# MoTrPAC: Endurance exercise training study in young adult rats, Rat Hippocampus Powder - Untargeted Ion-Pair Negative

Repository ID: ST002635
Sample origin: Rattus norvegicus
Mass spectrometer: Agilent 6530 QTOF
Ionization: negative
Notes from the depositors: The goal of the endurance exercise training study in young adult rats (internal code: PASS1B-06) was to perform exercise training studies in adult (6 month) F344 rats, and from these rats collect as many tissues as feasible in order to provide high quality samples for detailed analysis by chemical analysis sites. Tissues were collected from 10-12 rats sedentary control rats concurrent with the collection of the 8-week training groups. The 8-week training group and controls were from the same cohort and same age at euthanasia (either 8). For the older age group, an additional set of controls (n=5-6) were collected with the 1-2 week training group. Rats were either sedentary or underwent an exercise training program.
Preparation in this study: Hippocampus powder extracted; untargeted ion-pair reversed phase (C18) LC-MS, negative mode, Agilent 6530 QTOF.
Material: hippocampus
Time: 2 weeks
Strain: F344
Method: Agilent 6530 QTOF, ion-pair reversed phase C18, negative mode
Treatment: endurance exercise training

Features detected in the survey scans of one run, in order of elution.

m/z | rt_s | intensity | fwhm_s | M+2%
572.312 | 998 | 1.1e3 | 14 | -
824.472 | 998 | 1.0e3 | 17 | -
905.547 | 999 | 1.1e3 | 6 | -
1124.207 | 999 | 1.0e3 | 7 | -
992.519 | 1000 | 1.2e3 | 21 | -
905.560 | 1000 | 1.1e3 | 10 | -
835.518 | 1001 | 1.7e3 | 13 | -
908.540 | 1001 | 1.6e3 | 12 | -
929.111 | 1001 | 1.1e3 | 31 | -
935.557 | 1002 | 1.2e3 | 32 | -
835.510 | 1003 | 1.3e3 | 20 | -
852.503 | 1003 | 1.3e3 | 37 | -
477.953 | 1003 | 1.1e3 | 10 | -
891.537 | 1004 | 2.0e3 | 24 | -
870.567 | 1004 | 1.4e3 | 20 | -
561.362 | 1004 | 1.1e3 | 16 | -
881.512 | 1004 | 1.1e3 | 25 | -
736.055 | 1004 | 1.0e3 | 75 | -
112.986 | 1005 | 1.1e3 | 35 | -
890.551 | 1005 | 1.1e3 | 9 | -
417.324 | 1006 | 2.8e3 | 10 | -
933.544 | 1006 | 1.8e3 | 19 | -
847.523 | 1006 | 1.2e3 | 24 | -
763.587 | 1006 | 1.1e3 | 7 | -
888.565 | 1007 | 1.3e3 | 49 | -
812.505 | 1007 | 1.2e3 | 23 | -
780.560 | 1007 | 1.2e3 | 17 | -
491.322 | 1007 | 1.1e3 | 22 | -
636.010 | 1007 | 9.8e2 | 18 | -
936.558 | 1007 | 9.3e2 | 16 | -
544.280 | 1008 | 1.9e3 | 51 | -
545.282 | 1008 | 1.2e3 | 46 | -
1133.446 | 1008 | 1.2e3 | 40 | -
733.549 | 1008 | 9.5e2 | 11 | -
878.558 | 1009 | 1.5e3 | 16 | -
1048.474 | 1010 | 1.5e3 | 21 | -
556.982 | 1010 | 1.3e3 | 41 | -
458.331 | 1010 | 1.1e3 | 7 | -
837.557 | 1010 | 1.1e3 | 26 | -
929.531 | 1010 | 1.0e3 | 22 | -
762.581 | 1011 | 2.1e3 | 35 | -
873.573 | 1011 | 1.1e3 | 25 | -
737.526 | 1011 | 9.3e2 | 10 | -
762.538 | 1012 | 2.6e3 | 37 | -
915.531 | 1012 | 1.5e3 | 24 | -
805.569 | 1012 | 1.3e3 | 13 | -
963.491 | 1013 | 1.6e3 | 30 | -
1019.501 | 1013 | 1.3e3 | 16 | -
917.553 | 1013 | 1.0e3 | 20 | -
856.552 | 1013 | 9.6e2 | 7 | -
914.570 | 1013 | 9.5e2 | 12 | -
794.584 | 1014 | 2.8e3 | 6 | -
1083.025 | 1014 | 1.7e3 | 10 | -
903.568 | 1014 | 1.2e3 | 13 | -
1094.013 | 1014 | 1.1e3 | 6 | -
1098.483 | 1014 | 1.1e3 | 14 | -
854.527 | 1014 | 1.1e3 | 10 | -
849.533 | 1015 | 3.0e3 | 19 | 29
879.524 | 1015 | 1.7e3 | 22 | -
931.526 | 1015 | 1.2e3 | 18 | -
923.865 | 1015 | 1.2e3 | 18 | -
595.995 | 1015 | 1.2e3 | 12 | -
484.277 | 1015 | 1.2e3 | 12 | -
1049.473 | 1015 | 1.0e3 | 24 | -
819.593 | 1016 | 3.2e3 | 38 | -
886.581 | 1016 | 2.0e3 | 5 | -
1016.732 | 1016 | 1.1e3 | 13 | -
797.557 | 1016 | 1.0e3 | 38 | -
511.017 | 1016 | 1.0e3 | 39 | -
613.383 | 1016 | 9.8e2 | 8 | -
833.499 | 1017 | 1.7e3 | 8 | -
830.520 | 1017 | 1.7e3 | 11 | -
903.464 | 1017 | 1.6e3 | 5 | -
774.586 | 1017 | 1.6e3 | 38 | -
704.583 | 1017 | 1.5e3 | 11 | -
766.555 | 1017 | 1.5e3 | 20 | -
842.578 | 1017 | 1.3e3 | 15 | -
598.970 | 1017 | 1.0e3 | 26 | -
1060.501 | 1017 | 1.0e3 | 7 | -
897.631 | 1017 | 9.8e2 | 23 | -
1018.011 | 1018 | 2.9e3 | 9 | -
1161.475 | 1018 | 1.2e3 | 26 | -
496.306 | 1018 | 1.0e3 | 6 | -
1132.493 | 1018 | 1.0e3 | 35 | -
705.582 | 1019 | 1.5e3 | 11 | -
835.529 | 1019 | 1.4e3 | 12 | -
867.583 | 1020 | 2.0e3 | 13 | -
763.546 | 1020 | 1.7e3 | 23 | -
890.525 | 1020 | 1.6e3 | 10 | -
903.964 | 1020 | 1.4e3 | 9 | -
613.560 | 1021 | 2.8e3 | 11 | -
494.329 | 1021 | 1.9e3 | 34 | -
465.175 | 1021 | 1.5e3 | 11 | -
838.519 | 1021 | 1.2e3 | 9 | -
736.522 | 1021 | 1.1e3 | 34 | -
750.545 | 1021 | 1.1e3 | 27 | -
711.617 | 1021 | 1.0e3 | 20 | -
535.223 | 1022 | 3.1e3 | 11 | -
1013.863 | 1022 | 2.0e3 | 11 | -
1031.879 | 1022 | 1.8e3 | 11 | -
611.277 | 1022 | 1.7e3 | 10 | -
734.505 | 1022 | 1.4e3 | 9 | -
731.533 | 1022 | 1.3e3 | 15 | -
1042.842 | 1022 | 1.2e3 | 10 | -
426.277 | 1022 | 1.2e3 | 11 | -
734.623 | 1022 | 1.2e3 | 20 | -
623.572 | 1022 | 1.1e3 | 13 | -
532.249 | 1023 | 4.4e3 | 11 | -
1011.857 | 1023 | 4.3e3 | 11 | -
1029.874 | 1023 | 4.0e3 | 11 | -
529.274 | 1023 | 3.7e3 | 12 | -
756.499 | 1023 | 3.4e3 | 8 | -
895.771 | 1023 | 3.0e3 | 9 | -
649.526 | 1023 | 2.7e3 | 9 | -
617.226 | 1023 | 1.9e3 | 11 | -
614.252 | 1023 | 1.8e3 | 12 | -
538.195 | 1023 | 1.8e3 | 9 | -
753.525 | 1023 | 1.7e3 | 9 | -
510.254 | 1023 | 1.7e3 | 12 | -
873.777 | 1023 | 1.3e3 | 7 | -
620.199 | 1023 | 1.3e3 | 11 | -
932.517 | 1023 | 1.3e3 | 10 | -
653.502 | 1023 | 1.2e3 | 7 | -
1014.846 | 1025 | 1.5e3 | 6 | -
1012.861 | 1026 | 3.3e3 | 12 | -
425.277 | 1026 | 3.3e3 | 9 | -
1030.877 | 1026 | 3.2e3 | 10 | -
958.966 | 1026 | 2.7e3 | 9 | -
448.274 | 1026 | 2.6e3 | 11 | -
428.251 | 1026 | 2.5e3 | 11 | -
889.523 | 1026 | 2.0e3 | 15 | -
652.502 | 1026 | 1.9e3 | 9 | -
948.473 | 1026 | 1.9e3 | 11 | -
614.563 | 1026 | 1.5e3 | 12 | -
757.502 | 1026 | 1.5e3 | 9 | -
932.581 | 1026 | 1.2e3 | 40 | -
754.523 | 1026 | 1.1e3 | 7 | -
1069.601 | 1026 | 9.8e2 | 8 | -
255.233 | 1027 | 1.6e3 | 18 | -
817.574 | 1027 | 1.2e3 | 40 | -
738.499 | 1027 | 9.7e2 | 15 | -
957.974 | 1028 | 1.8e3 | 14 | -
572.313 | 1028 | 1.3e3 | 13 | -
507.279 | 1028 | 1.1e3 | 15 | -
863.603 | 1028 | 9.6e2 | 8 | -
959.463 | 1029 | 1.6e3 | 6 | -
937.478 | 1029 | 1.6e3 | 12 | -
947.969 | 1029 | 1.6e3 | 10 | -
810.494 | 1029 | 1.2e3 | 29 | -
309.280 | 1030 | 4.1e3 | 8 | -
564.344 | 1030 | 3.5e3 | 7 | -
867.576 | 1030 | 2.4e3 | 6 | -
835.523 | 1030 | 1.5e3 | 8 | -
977.911 | 1030 | 1.2e3 | 6 | -
891.545 | 1030 | 9.7e2 | 6 | -
1105.038 | 1031 | 2.9e3 | 10 | -
1180.004 | 1031 | 1.6e3 | 10 | -
780.511 | 1031 | 1.1e3 | 7 | -
1020.593 | 1031 | 9.9e2 | 11 | -
803.617 | 1032 | 2.2e3 | 29 | -
957.631 | 1032 | 2.1e3 | 29 | -
915.537 | 1032 | 1.5e3 | 15 | -
1115.018 | 1032 | 1.5e3 | 12 | -
394.258 | 1032 | 1.3e3 | 9 | -
882.522 | 1032 | 1.2e3 | 20 | -
836.513 | 1032 | 1.0e3 | 8 | -
1158.999 | 1033 | 4.3e3 | 10 | -
834.649 | 1033 | 1.2e3 | 19 | -
1161.000 | 1033 | 1.2e3 | 5 | -
862.571 | 1033 | 9.5e2 | 17 | -
1137.512 | 1034 | 2.9e3 | 10 | -
912.565 | 1034 | 1.2e3 | 14 | -
832.665 | 1034 | 1.2e3 | 20 | -
850.573 | 1034 | 1.1e3 | 8 | -
963.547 | 1034 | 9.7e2 | 10 | -
410.316 | 1034 | 9.6e2 | 7 | -
446.331 | 1035 | 2.5e3 | 7 | -
941.607 | 1035 | 1.4e3 | 11 | -
850.559 | 1035 | 1.2e3 | 10 | -
963.490 | 1035 | 1.1e3 | 10 | -
914.565 | 1035 | 1.1e3 | 10 | -
1158.512 | 1035 | 9.8e2 | 12 | -
913.520 | 1036 | 1.2e3 | 14 | -
409.312 | 1037 | 3.0e3 | 10 | -
901.588 | 1037 | 1.4e3 | 46 | -
1077.035 | 1037 | 1.2e3 | 15 | -
626.547 | 1037 | 1.1e3 | 42 | -
738.507 | 1037 | 1.1e3 | 18 | -
472.347 | 1038 | 2.4e3 | 7 | -
808.480 | 1038 | 1.3e3 | 17 | -
813.594 | 1038 | 1.2e3 | 13 | -
714.626 | 1038 | 9.5e2 | 12 | -
763.538 | 1039 | 1.6e3 | 12 | -
754.501 | 1039 | 1.2e3 | 9 | -
889.572 | 1039 | 1.0e3 | 8 | -
733.547 | 1039 | 1.0e3 | 9 | -
820.623 | 1040 | 2.4e3 | 9 | -
1088.027 | 1040 | 9.5e2 | 8 | -
863.485 | 1041 | 2.4e3 | 7 | -
1076.532 | 1041 | 2.3e3 | 17 | -
